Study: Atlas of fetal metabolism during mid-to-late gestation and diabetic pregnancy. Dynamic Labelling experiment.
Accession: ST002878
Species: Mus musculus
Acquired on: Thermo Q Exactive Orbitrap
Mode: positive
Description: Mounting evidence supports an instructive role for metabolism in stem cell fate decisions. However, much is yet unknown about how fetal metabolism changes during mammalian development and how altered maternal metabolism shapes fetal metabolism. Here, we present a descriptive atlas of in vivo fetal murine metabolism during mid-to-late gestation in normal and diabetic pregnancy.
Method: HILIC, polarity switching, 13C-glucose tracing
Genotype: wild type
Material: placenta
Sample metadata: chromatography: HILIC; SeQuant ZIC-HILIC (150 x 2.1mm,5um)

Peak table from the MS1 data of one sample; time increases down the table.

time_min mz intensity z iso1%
5.47 196.097 2.9e4 - -
5.47 217.154 2.3e4 - -
5.47 147.076 2.1e4 - -
5.47 174.038 2.0e4 - -
5.47 445.137 1.9e4 - -
5.47 98.097 1.6e4 - -
5.47 356.217 1.6e4 - -
5.47 257.074 1.5e4 - -
5.47 192.086 1.5e4 - -
5.47 99.056 1.4e4 - -
5.47 103.051 1.3e4 - -
5.47 125.096 1.2e4 - -
5.47 435.207 1.2e4 - -
5.47 176.992 9.4e3 - -
5.47 198.974 8.8e3 - -
5.47 139.123 8.8e3 - -
5.47 122.027 7.8e3 - -
5.47 422.182 7.0e3 - -
5.47 99.044 6.9e3 - -
5.53 278.123 6.6e4 - -
5.53 84.081 5.6e4 - -
5.53 193.094 5.2e4 - -
5.53 288.202 4.0e4 - -
5.53 109.076 3.6e4 - -
5.53 198.123 3.5e4 - -
5.53 96.081 3.0e4 - -
5.53 200.121 2.4e4 - -
5.53 260.196 2.3e4 - -
5.53 500.296 2.3e4 - -
5.53 125.071 1.9e4 - -
5.53 202.068 1.9e4 - -
5.53 244.111 1.7e4 - -
5.53 177.087 1.6e4 - -
5.53 196.063 1.6e4 - -
5.53 80.050 1.5e4 - -
5.53 171.089 1.5e4 - -
5.53 115.095 1.3e4 - -
5.53 119.093 1.2e4 - -
5.53 73.078 1.2e4 - -
5.53 199.069 1.2e4 - -
5.53 179.048 1.1e4 - -
5.53 98.985 1.0e4 - -
5.53 89.060 9.8e3 - -
5.53 154.134 8.5e3 - -
5.53 252.144 8.5e3 - -
5.53 340.028 7.7e3 - -
5.53 97.076 6.1e3 - -
5.58 205.082 4.4e4 - -
5.58 127.039 4.3e4 - -
5.58 262.090 2.4e4 - -
5.58 81.017 2.0e4 - -
5.58 97.029 1.4e4 - -
5.58 114.119 1.4e4 - -
5.58 373.136 1.1e4 - -
5.58 332.144 1.1e4 - -
5.58 222.112 7.5e3 - -
5.58 167.069 7.4e3 - -
5.58 380.172 6.8e3 - -
5.64 95.061 7.1e4 - -
5.64 234.133 6.5e4 1 8
5.64 259.128 1.5e4 - -
5.64 279.158 1.0e4 - -
5.69 138.055 4.3e4 - -
5.69 498.279 2.7e4 - -
5.69 126.055 1.5e4 - -
5.69 346.017 1.1e4 - -
5.69 101.108 9.3e3 - -
5.69 151.112 7.7e3 - -
5.75 116.057 5.3e4 - -
5.75 160.034 4.7e4 - -
5.75 218.113 3.1e4 - -
5.75 457.189 3.1e4 - -
5.75 256.048 1.7e4 - -
5.75 156.102 1.6e4 - -
5.75 400.113 1.4e4 - -
5.75 195.087 1.1e4 - -
5.81 90.092 6.0e4 - -
5.81 230.132 5.0e4 - -
5.81 126.102 3.2e4 - -
5.81 188.091 2.8e4 - -
5.81 378.132 2.5e4 - -
5.81 322.054 2.4e4 - -
5.81 419.314 2.4e4 - -
5.81 210.043 2.1e4 - -
5.81 198.043 1.7e4 - -
5.81 98.060 1.7e4 - -
5.81 258.133 1.6e4 - -
5.81 435.198 1.1e4 - -
5.86 327.157 1.0e5 - -
5.86 306.080 9.6e4 - -
5.86 206.102 8.8e4 - -
5.86 117.077 5.5e4 - -
5.86 134.081 5.0e4 - -
5.86 175.057 5.0e4 - -
5.86 116.063 4.3e4 - -
5.86 142.086 2.8e4 - -
5.86 290.159 2.5e4 - -
5.97 144.065 6.7e4 - -
5.97 121.065 5.8e4 - -
6.02 85.027 9.5e4 - -
6.02 229.118 8.5e4 - -
6.02 88.076 8.2e4 - -
6.02 229.154 7.6e4 - -
6.17 344.133 9.0e4 - -
6.22 260.073 1.0e5 - -
6.37 95.086 8.7e4 - -
6.41 193.094 8.0e4 - -
6.41 334.139 5.8e4 - -
6.41 383.217 4.9e4 - -
6.47 192.050 1.0e5 - -
6.47 202.068 8.1e4 - -
6.47 204.123 7.9e4 - -
6.47 276.144 6.2e4 - -
6.47 156.102 4.6e4 - -
6.47 344.090 3.4e4 - -
6.47 325.112 3.4e4 - -
6.47 234.108 3.3e4 - -
6.47 163.071 3.2e4 - -
6.47 72.081 1.6e4 - -
6.53 87.044 8.6e4 - -
6.53 203.015 8.3e4 - -
6.53 204.098 8.0e4 - -
6.53 127.050 7.2e4 - -
6.53 142.086 3.1e4 - -
6.53 186.123 2.9e4 - -
6.53 230.113 1.7e4 - -
6.53 220.132 1.3e4 - -
6.53 124.039 1.1e4 - -
6.53 89.060 7.6e3 - -
6.58 178.107 1.0e5 - -
6.58 233.063 9.4e4 - -
6.58 280.138 2.8e4 - -
6.58 241.154 2.8e4 - -
6.58 183.043 2.7e4 - -
6.58 275.134 2.0e4 - -
6.58 133.032 1.7e4 - -
6.58 212.064 1.5e4 - -
6.58 122.081 1.5e4 - -
6.58 170.117 1.5e4 - -
6.58 172.152 1.4e4 - -
6.58 330.129 1.2e4 - -
6.58 111.117 1.0e4 - -
6.58 231.134 9.9e3 - -
6.58 226.180 9.8e3 - -
6.58 143.039 9.7e3 - -
6.63 88.076 1.0e5 - -
6.63 219.097 5.8e4 - -
6.63 266.030 4.8e4 - -
6.63 144.982 4.8e4 - -
6.63 322.106 4.0e4 - -
6.63 245.074 3.2e4 - -
6.63 576.192 3.1e4 - -
6.63 123.055 2.2e4 - -
6.63 201.016 2.1e4 - -
6.63 422.105 1.6e4 - -
6.63 143.031 1.6e4 - -
6.63 99.056 1.5e4 - -
6.63 116.144 1.4e4 - -
6.63 382.121 1.1e4 - -
6.63 110.060 1.0e4 - -
6.63 199.169 1.0e4 - -
6.63 391.283 1.0e4 - -
6.63 125.096 8.0e3 - -
6.68 244.048 7.7e4 - -
6.68 286.139 7.2e4 - -
6.68 223.081 4.6e4 - -
6.68 280.109 4.4e4 - -
6.68 164.029 4.4e4 - -
6.68 349.117 4.3e4 - -
6.68 360.149 3.9e4 - -
6.68 320.073 3.5e4 - -
6.68 290.063 3.4e4 - -
6.68 246.097 3.3e4 - -
6.68 255.117 2.8e4 - -
6.68 223.092 2.6e4 - -
6.68 154.047 2.5e4 - -
6.68 381.078 2.3e4 - -
6.68 423.181 2.1e4 - -
6.68 174.112 1.6e4 - -
6.68 123.044 1.6e4 - -
6.68 187.060 1.5e4 - -
6.68 123.080 1.2e4 - -
6.68 113.071 1.2e4 - -
6.68 123.117 1.1e4 - -
6.68 314.146 1.0e4 - -
6.68 153.102 8.8e3 - -
6.68 226.107 8.2e3 - -
6.74 124.087 6.6e4 - -
6.74 132.102 6.5e4 - -
6.74 462.180 6.5e4 - -
6.74 95.086 6.5e4 - -
6.74 384.149 5.0e4 - -
6.74 167.034 4.2e4 - -
6.74 173.092 3.8e4 - -
6.74 240.117 3.7e4 - -
6.74 205.118 3.2e4 - -
6.74 168.069 3.0e4 - -
6.74 112.108 2.9e4 - -
6.74 574.093 2.6e4 - -
6.74 366.138 2.6e4 - -
6.74 315.079 2.5e4 - -
6.74 188.092 2.3e4 - -
6.74 351.157 2.2e4 - -
6.74 198.043 2.1e4 - -
6.74 332.074 1.8e4 - -
6.74 169.049 1.8e4 - -
6.74 272.124 1.4e4 - -
6.74 112.051 1.3e4 - -
6.74 436.068 1.1e4 - -
6.74 222.112 8.9e3 - -
6.79 120.061 1.0e5 - -
6.79 256.081 8.6e4 - -
6.79 121.028 6.2e4 - -
6.79 120.070 6.1e4 - -
6.79 174.076 5.2e4 - -
6.79 121.063 4.9e4 - -
6.79 197.044 4.8e4 - -
6.79 354.076 4.7e4 - -
6.79 146.081 4.5e4 - -
6.79 232.081 3.5e4 - -
6.79 128.071 3.1e4 - -
6.79 214.071 2.8e4 - -
6.79 194.117 2.7e4 - -
6.79 125.071 2.7e4 - -
6.79 98.060 2.7e4 - -
6.79 215.055 2.7e4 - -
6.79 151.039 2.1e4 - -
6.79 227.102 2.1e4 - -
6.79 109.076 1.6e4 - -
6.79 97.076 1.4e4 - -
6.79 359.155 1.4e4 - -
6.79 154.044 1.2e4 - -
6.79 312.128 1.0e4 - -
6.79 108.081 8.1e3 - -
6.79 168.096 7.4e3 - -
6.85 294.117 9.2e4 - -
6.85 126.022 8.4e4 - -
6.85 174.087 7.8e4 - -
6.85 401.213 5.5e4 - -
6.85 176.091 4.4e4 - -
6.85 161.092 4.1e4 - -
6.85 810.130 2.9e4 - -
6.85 146.980 2.0e4 - -
6.85 125.107 1.7e4 - -
6.90 111.069 8.5e4 - -
6.90 112.087 8.4e4 - -
6.90 355.067 7.2e4 - -
6.90 307.025 7.0e4 - -
6.90 219.134 6.5e4 - -
6.90 391.100 6.3e4 - -
6.90 252.144 6.1e4 - -
6.90 338.181 6.0e4 - -
6.90 302.070 4.6e4 - -
6.90 102.128 3.8e4 - -
6.95 111.055 8.4e4 - -
6.95 469.196 5.9e4 - -
6.95 152.047 4.3e4 - -
7.00 86.096 9.3e4 - -
7.00 523.046 7.9e4 - -
7.00 106.086 6.6e4 - -
7.00 316.115 4.8e4 - -
7.00 284.079 2.7e4 - -
7.05 445.162 1.0e5 - -
7.05 262.102 9.4e4 - -
7.05 231.144 6.2e4 - -
7.05 93.065 6.0e4 - -
7.05 158.154 5.7e4 - -
7.10 86.096 9.3e4 - -
7.10 110.007 9.2e4 - -
7.10 87.079 8.2e4 - -
7.10 72.056 7.8e4 - -
7.10 240.099 4.3e4 - -
7.15 71.073 1.0e5 - -
7.15 291.118 9.9e4 - -
7.15 503.060 8.3e4 - -
7.15 315.149 8.2e4 - -
7.15 231.093 6.1e4 - -
7.15 71.072 5.5e4 - -
7.15 98.982 5.2e4 - -
7.15 313.142 5.0e4 - -
7.15 878.102 5.0e4 - -
7.20 258.064 6.7e4 - -
7.20 83.061 5.3e4 - -
7.25 127.033 8.5e4 - -
7.25 90.092 6.4e4 - -
7.31 92.017 9.1e4 - -
7.31 116.034 6.5e4 - -
7.31 398.032 6.4e4 - -
7.36 130.056 8.4e4 - -
7.36 147.084 7.4e4 - -
7.36 85.029 6.1e4 - -
7.36 273.018 5.1e4 - -
7.36 112.023 3.0e4 - -
7.42 169.058 8.9e4 - -
7.42 367.149 5.3e4 - -
7.42 112.039 4.0e4 - -
7.42 152.047 3.7e4 - -
7.42 370.051 3.7e4 - -
7.42 190.107 3.3e4 - -
7.42 360.104 2.8e4 - -
7.47 170.057 1.0e5 - -
7.47 73.790 9.8e4 - -
7.47 524.056 6.7e4 1 22
7.47 428.035 6.7e4 - -
7.47 358.163 6.5e4 - -
7.47 177.123 2.9e4 - -
7.47 724.082 1.2e4 - -
7.52 951.182 9.5e4 1 35
7.52 295.113 8.0e4 - -
7.52 941.084 5.1e4 - -
7.52 130.058 4.3e4 - -
7.52 97.029 3.8e4 - -
7.52 941.186 3.2e4 - -
7.52 225.123 2.9e4 - -
7.52 132.102 2.8e4 - -
7.52 940.880 2.3e4 2 119
7.52 289.091 1.4e4 - -
7.52 112.109 1.3e4 - -
7.52 89.060 7.5e3 - -
7.57 278.124 9.7e4 1 19
7.57 458.160 6.8e4 - -
7.57 127.039 6.1e4 - -
7.57 276.084 6.0e4 - -
7.57 102.128 5.8e4 - -
7.57 613.174 4.7e4 - -
7.57 581.161 4.7e4 - -
7.57 420.127 4.0e4 - -
7.57 121.028 3.9e4 - -
7.57 197.044 3.8e4 - -
7.57 635.158 3.7e4 - -
7.57 673.189 3.2e4 - -
7.57 167.034 3.0e4 - -
7.57 215.055 2.8e4 - -
7.57 469.069 1.7e4 - -
7.57 190.014 1.6e4 - -
7.57 107.070 1.6e4 - -
7.57 296.060 1.4e4 - -
7.57 304.161 1.2e4 - -
7.62 426.046 9.0e4 - -
7.62 597.122 5.5e4 - -
7.62 448.165 4.3e4 - -
7.62 128.071 3.6e4 - -
7.62 884.189 3.5e4 - -
7.62 246.181 3.3e4 - -
7.62 178.122 3.3e4 - -
7.62 344.065 3.1e4 - -
7.62 232.081 2.9e4 - -
7.62 635.134 2.4e4 - -
7.62 326.030 2.0e4 - -
7.62 146.980 2.0e4 - -
7.62 361.171 2.0e4 - -
7.62 293.090 2.0e4 - -
7.62 941.284 1.9e4 - -
7.62 499.161 1.7e4 - -
7.62 652.171 1.7e4 - -
7.62 311.059 1.6e4 - -
7.62 387.152 1.3e4 - -
7.62 316.076 1.3e4 - -
7.62 109.029 1.2e4 - -
7.62 84.081 1.1e4 - -
7.62 186.221 8.6e3 - -
7.62 125.071 7.9e3 - -
7.68 268.102 9.4e4 - -
7.68 238.091 8.4e4 - -
7.68 220.081 7.4e4 - -
7.68 179.048 3.8e4 - -
7.68 276.118 3.6e4 - -
7.68 202.071 3.4e4 - -
7.68 432.170 2.5e4 - -
7.68 126.091 2.5e4 - -
7.68 418.154 2.1e4 - -
7.68 161.128 2.1e4 - -
7.68 260.073 1.9e4 - -
7.68 315.158 1.6e4 - -
7.68 233.059 1.4e4 - -
7.68 257.149 1.4e4 - -
7.68 111.117 1.2e4 - -
7.68 380.118 1.2e4 - -
7.68 131.081 1.1e4 - -
7.68 220.133 9.7e3 - -
7.73 212.084 1.0e5 - -
7.73 159.113 9.9e4 - -
7.73 686.096 6.7e4 - -
7.73 323.144 6.1e4 - -
7.73 204.134 5.9e4 - -
7.73 172.060 4.7e4 - -
7.73 381.078 3.9e4 - -
7.73 245.113 3.5e4 - -
7.73 330.072 3.5e4 - -
7.73 212.081 3.4e4 - -
7.73 427.150 3.1e4 - -
7.73 973.163 2.8e4 - -
7.73 272.171 2.5e4 - -
7.73 112.108 2.3e4 - -
7.73 288.119 2.1e4 - -
7.73 244.165 2.0e4 - -
7.73 326.237 1.2e4 - -
7.73 160.097 1.1e4 - -
7.73 80.025 9.9e3 - -
7.73 122.081 9.0e3 - -
